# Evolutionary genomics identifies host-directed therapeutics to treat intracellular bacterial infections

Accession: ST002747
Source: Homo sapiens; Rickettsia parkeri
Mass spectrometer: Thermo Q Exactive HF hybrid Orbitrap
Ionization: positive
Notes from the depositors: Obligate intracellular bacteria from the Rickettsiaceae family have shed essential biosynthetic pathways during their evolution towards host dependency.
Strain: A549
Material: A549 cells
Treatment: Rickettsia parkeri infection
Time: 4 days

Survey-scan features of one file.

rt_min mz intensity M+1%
0.44 296.158 1.0e6 -
0.44 338.148 9.3e5 -
0.44 239.149 4.3e6 10
0.44 261.112 3.4e6 -
0.44 511.355 2.0e6 -
0.44 225.121 1.9e6 -
0.44 265.186 1.9e6 -
0.44 302.196 1.7e6 24
0.45 239.137 1.9e6 -
0.46 316.212 5.9e6 18
0.46 324.189 1.7e6 -
0.46 354.179 1.6e6 -
0.46 259.105 1.2e6 -
0.46 299.089 9.6e5 -
0.46 361.126 8.7e5 -
0.46 253.165 8.5e5 -
0.46 338.205 4.6e6 17
0.46 345.131 2.8e6 -
0.46 352.221 2.5e6 17
0.46 281.183 2.3e6 -
0.46 267.168 1.8e6 -
0.46 271.115 1.8e6 -
0.46 289.162 1.3e6 -
0.46 267.180 1.1e6 -
0.46 372.189 1.1e6 -
0.46 315.168 1.0e6 -
0.46 287.089 9.9e5 -
0.46 295.115 8.7e5 -
0.46 386.205 8.7e5 -
0.46 245.136 8.5e5 -
0.46 343.115 8.4e5 -
0.46 368.194 8.3e5 -
0.46 283.115 8.1e5 -
0.47 341.157 2.4e6 15
0.47 415.303 1.8e6 -
0.47 327.141 1.4e6 -
0.47 259.202 1.4e6 -
0.47 339.141 1.2e6 -
0.47 311.147 1.2e6 -
0.47 357.131 1.2e6 -
0.47 323.146 1.2e6 -
0.47 285.131 1.1e6 -
0.47 279.120 8.9e5 -
0.47 328.233 8.4e5 -
0.47 357.152 8.2e5 -
0.47 337.125 8.1e5 -
0.47 267.120 8.0e5 -
0.47 411.199 7.7e5 -
0.48 300.199 8.0e6 31
0.48 329.157 6.0e6 13
0.48 273.167 3.0e6 -
0.48 567.364 1.8e6 33
0.48 455.226 1.6e6 25
0.48 345.152 1.6e6 -
0.48 245.186 1.5e6 -
0.48 313.162 1.4e6 -
0.48 381.188 1.4e6 -
0.48 415.194 1.2e6 -
0.48 399.199 1.1e6 -
0.48 343.173 9.2e5 -
0.48 383.168 8.7e5 -
0.48 413.178 8.4e5 -
0.48 274.164 8.4e5 -
0.48 240.180 7.8e5 -
0.49 526.361 7.1e6 62
0.49 403.194 1.9e6 18
0.49 434.780 1.6e6 53
0.49 397.183 1.5e6 22
0.49 325.162 8.3e5 -
0.49 351.243 2.5e6 58
0.49 251.185 2.4e6 15
0.49 364.233 1.9e6 19
0.49 336.201 9.3e5 -
0.49 256.850 8.5e5 53
0.49 290.196 8.3e5 -
0.49 585.375 7.9e5 32
0.50 352.233 2.9e6 15
0.50 318.191 2.2e6 17
0.50 768.537 1.4e6 50
0.50 332.206 1.2e6 -
0.50 426.270 1.1e6 -
0.50 378.212 8.8e5 -
0.50 360.201 8.5e5 -
0.51 348.202 1.5e6 -
0.51 380.228 1.2e6 -
0.51 320.207 9.3e5 -
0.51 394.244 8.3e5 -
0.51 438.270 7.9e5 -
0.52 334.222 2.5e6 14
0.52 348.238 2.0e6 16
0.52 406.244 1.7e6 21
0.52 331.209 1.3e6 -
0.52 404.228 1.0e6 -
0.52 434.239 9.8e5 23
0.52 410.275 9.5e5 -
0.52 387.199 9.2e5 -
0.52 309.227 5.3e6 13
0.52 882.568 3.6e6 44
0.52 376.233 2.2e6 19
0.52 392.228 1.9e6 21
0.52 334.186 1.8e6 -
0.52 360.238 1.7e6 -
0.52 402.249 1.6e6 16
0.52 462.270 1.4e6 23
0.52 434.275 1.3e6 -
0.52 374.217 1.3e6 -
0.52 432.260 1.1e6 18
0.52 406.280 1.1e6 -
0.52 494.296 8.7e5 34
0.52 480.281 8.4e5 33
0.52 344.243 8.3e5 -
0.52 358.222 8.1e5 -
0.52 326.254 7.7e5 -
0.53 244.191 4.8e6 13
0.53 576.369 3.6e6 65
0.53 362.217 3.3e6 19
0.53 404.264 3.2e6 18
0.53 420.259 3.1e6 21
0.53 392.264 2.2e6 25
0.53 266.172 1.9e6 -
0.53 478.301 1.8e6 21
0.53 418.244 1.8e6 -
0.53 436.254 1.7e6 25
0.53 427.280 1.7e6 37
0.53 464.286 1.6e6 26
0.53 446.275 1.5e6 -
0.53 388.233 1.5e6 26
0.53 418.280 1.3e6 23
0.53 476.286 1.2e6 25
0.53 450.270 1.1e6 23
0.53 374.254 1.1e6 22
0.53 482.296 1.1e6 26
0.53 289.248 1.0e6 -
0.53 416.264 1.0e6 -
0.53 448.254 1.0e6 24
0.53 422.275 1.0e6 23
0.53 441.210 8.8e5 -
0.53 384.582 8.7e5 67
0.53 432.296 8.4e5 -
0.53 444.259 8.3e5 -
0.53 430.244 8.1e5 -
0.53 499.251 8.1e5 -
0.53 492.281 8.1e5 -
0.53 402.285 8.0e5 -
0.53 405.777 7.8e5 -
0.53 390.213 7.7e5 -
0.54 346.222 2.8e6 20
0.54 448.291 1.5e6 -
0.54 462.306 1.4e6 -
0.54 424.254 1.3e6 22
0.54 388.269 1.1e6 -
0.54 459.220 9.9e5 -
0.54 460.290 9.7e5 25
0.54 401.178 9.5e5 -
0.54 446.311 9.4e5 -
0.54 336.238 8.7e5 -
0.54 390.249 2.1e6 22
0.55 350.217 3.9e6 16
0.55 384.296 2.0e6 23
0.55 393.285 1.5e6 -
0.55 322.186 1.0e6 -
0.55 332.243 9.0e5 22
0.55 367.269 7.9e5 -
0.56 408.259 4.0e6 21
0.56 300.290 2.4e6 25
0.56 385.183 2.1e6 21
0.56 466.301 1.7e6 21
0.56 443.225 1.3e6 23
0.56 431.095 1.2e6 32
0.56 450.306 1.2e6 22
0.56 316.248 1.2e6 24
0.56 237.073 8.0e5 -
0.57 641.437 8.7e5 49
0.57 425.215 7.9e5 -
0.58 228.196 1.1e7 14
0.58 250.178 4.7e6 13
0.58 438.321 2.6e6 28
0.58 273.253 1.3e6 -
0.59 442.337 8.8e5 32
0.60 546.338 9.8e5 -
0.61 279.093 2.9e6 19
0.61 369.188 1.1e6 22
0.62 429.191 7.8e5 32
0.62 357.214 3.7e6 40
0.62 754.485 1.5e6 47
0.62 377.746 1.3e6 73
0.62 465.342 7.7e5 25
0.63 348.202 7.6e6 17
0.63 641.401 8.0e5 36
0.64 304.175 2.2e6 15
0.64 332.207 1.1e6 15
0.64 291.216 1.2e6 22
0.66 583.377 1.3e6 68
0.67 343.295 2.2e6 19
0.67 447.201 1.1e6 30
0.67 297.133 1.7e6 15
0.68 476.265 1.3e6 -
0.68 448.233 1.2e6 26
0.69 322.259 9.0e5 18
0.72 460.269 5.7e6 30
0.72 432.238 1.8e6 26
0.72 366.285 1.7e6 20
0.72 516.333 9.4e5 34
0.72 415.211 2.6e6 28
0.72 274.274 1.3e6 18
0.73 288.290 2.3e6 19
0.74 358.295 9.1e5 19
0.74 448.233 2.1e6 27
0.75 453.188 2.4e6 26
0.75 431.207 2.1e6 28
0.75 721.500 8.2e5 41
0.77 442.401 9.1e6 29
0.77 363.262 4.7e6 21
0.77 399.333 1.5e6 21
0.77 323.269 1.5e6 24
0.77 385.317 1.0e6 21
0.78 414.369 8.6e5 28
0.79 337.105 7.7e5 21
0.81 288.196 1.0e6 21
0.84 230.248 4.1e6 14
0.86 316.285 8.9e5 17
0.88 254.248 1.5e6 18
0.88 272.258 9.4e5 18
0.88 370.295 9.0e5 23
0.90 468.309 5.2e6 24
0.96 293.135 3.1e6 13
0.96 380.240 8.5e5 18
0.98 468.309 4.2e6 26
0.99 334.295 1.4e6 17
0.99 298.274 5.9e6 20
0.99 280.263 4.7e6 19
1.00 567.365 1.7e6 35
1.00 476.277 8.4e5 23
1.00 316.321 1.3e6 16
1.01 570.319 9.3e5 32
1.03 452.277 1.3e6 25
1.04 496.304 7.0e6 25
1.04 528.272 3.0e6 27
1.04 437.374 7.8e5 -
1.05 304.300 3.3e6 25
1.05 516.306 1.2e6 27
1.06 277.237 7.9e5 16
1.07 372.311 3.4e6 25
1.07 369.348 8.1e5 22
1.08 268.264 1.2e6 18
1.08 286.274 9.9e5 19
1.08 568.340 9.0e5 29
1.10 422.374 1.1e6 30
1.11 546.319 2.0e6 30
1.11 526.293 2.8e6 31
1.13 544.340 3.1e6 30
1.14 504.272 2.6e6 28
1.16 520.340 3.6e6 28
1.16 524.275 1.8e6 31
1.16 546.257 9.6e5 28
1.16 300.290 3.2e6 20
1.17 358.201 4.1e6 25
1.17 335.125 1.6e6 25
1.17 414.264 8.8e5 25
1.18 313.143 2.4e6 17
1.19 480.272 2.8e6 26
1.19 398.327 2.1e6 26
1.19 478.293 9.6e5 26
1.20 544.302 8.1e5 26
1.21 482.325 8.5e5 25
1.22 318.300 6.9e6 20
1.22 596.335 2.3e6 35
1.23 508.340 9.4e5 29
1.25 258.279 2.7e6 17
1.25 381.298 1.0e6 25
1.26 399.251 9.2e6 21
1.26 554.288 8.6e6 31
1.26 486.356 2.8e6 24
1.26 500.371 2.2e6 28
1.26 444.309 1.8e6 25
1.26 538.458 9.4e5 37
1.27 286.274 2.1e6 18
1.27 576.270 1.4e6 28
1.27 372.347 9.1e5 20
1.27 394.330 7.7e5 25
1.31 340.231 3.5e6 23
1.31 266.284 1.5e6 20
1.31 298.347 1.7e6 25
1.32 548.335 6.9e6 28
1.32 552.270 4.4e6 30
1.32 321.166 2.4e6 15
1.32 574.252 1.9e6 30
1.32 389.269 1.6e6 23
1.34 546.356 1.4e6 36
1.34 252.269 1.4e6 18
1.35 322.272 3.0e6 16
1.37 285.298 2.5e6 -
1.37 466.351 1.0e6 28
1.37 518.322 3.3e6 26
1.37 506.288 2.5e6 27
1.38 598.351 9.0e5 26
1.40 372.347 1.4e6 23
1.40 394.329 1.1e6 24
1.41 270.185 2.0e6 19
1.41 408.324 1.1e6 25
1.42 528.309 9.3e5 31
1.47 501.326 3.1e6 31
1.50 545.351 1.1e7 55
1.50 561.390 4.6e6 25
1.50 518.321 7.0e6 29
1.50 608.371 5.7e6 30
1.50 546.371 5.2e6 33
1.50 529.400 3.8e6 26
1.50 689.538 3.5e6 42
1.50 1018.644 2.8e6 51
1.50 263.047 2.6e6 -
1.50 301.792 1.9e6 -
1.50 375.172 1.6e6 27
1.50 525.253 1.3e6 -
1.50 319.109 1.1e6 -
1.50 1004.614 1.1e6 81
1.50 619.461 1.0e6 -
1.50 982.629 9.0e5 64
1.51 661.507 8.8e6 40
1.51 632.455 1.1e6 -
1.51 995.569 1.1e6 68
1.52 788.595 1.0e7 45
1.52 431.235 1.8e6 36
1.52 1030.626 1.1e6 54
1.52 675.522 9.9e6 41
1.52 576.409 3.2e6 18
1.52 647.492 1.8e6 41
1.53 544.338 4.7e6 -
1.53 284.295 1.6e6 -
1.53 633.477 9.7e5 -
1.54 454.293 7.1e6 18
1.54 438.343 9.1e5 -
1.54 434.340 3.5e6 27
1.55 598.350 9.5e5 46
1.55 476.275 8.9e5 -
1.56 332.331 3.9e6 25
1.56 603.404 2.1e6 41
1.57 480.309 6.4e6 26
1.57 532.305 1.9e6 28
1.57 502.291 1.4e6 28
1.59 546.318 9.5e5 28
1.60 448.290 8.0e5 25
1.60 425.215 8.0e5 27
1.62 556.303 3.0e6 32
1.62 624.388 1.4e6 32
1.63 300.290 1.6e6 20
1.64 400.342 1.0e7 24
1.65 551.381 6.6e6 28
1.65 528.393 5.5e6 -
1.65 544.337 2.4e6 29
1.67 527.342 4.3e6 32
1.68 574.350 7.1e6 34
1.68 487.352 5.1e6 28
1.68 583.324 1.5e6 32
1.69 601.335 1.8e6 34
1.70 562.402 1.7e6 37
1.70 576.418 1.2e6 38
1.71 480.310 5.6e6 27
1.71 548.370 1.9e6 31
1.71 492.324 1.6e6 35
1.71 520.355 1.4e6 32
1.71 475.297 9.1e5 34
1.72 526.314 2.3e6 28
1.72 502.327 1.8e6 23
1.72 502.291 9.0e5 33
1.74 284.331 2.9e6 19
1.74 554.285 1.5e6 31
1.75 510.356 8.5e5 -
1.75 572.332 2.9e6 36
1.78 504.342 5.9e6 30
1.78 600.366 1.4e6 36
1.78 460.280 4.3e6 23
1.79 426.358 3.3e6 27
1.80 268.300 3.5e6 18
1.81 367.284 9.1e5 25
1.82 530.286 1.7e6 26
1.82 402.358 1.7e6 27
1.82 552.268 7.8e5 31
1.83 440.314 3.2e6 24
1.83 558.319 1.4e6 27
1.84 608.392 1.9e6 37
1.84 298.347 9.3e5 24
1.85 284.295 2.7e6 19
1.85 336.326 1.8e6 27
1.87 506.361 4.4e6 29
1.87 510.356 8.8e5 32
1.88 326.378 2.7e6 23
1.92 424.288 8.7e5 30
1.93 429.261 2.7e6 30
1.93 452.337 2.6e6 30
1.93 407.279 1.3e6 23
1.93 314.305 4.4e6 19
1.93 530.359 8.3e5 28
1.94 464.314 4.8e6 25
1.95 576.366 2.6e6 33
1.97 512.416 9.6e5 29
1.98 468.390 1.6e6 27
1.99 424.363 1.8e6 23
2.00 485.290 7.5e6 38
2.00 543.343 7.0e6 32
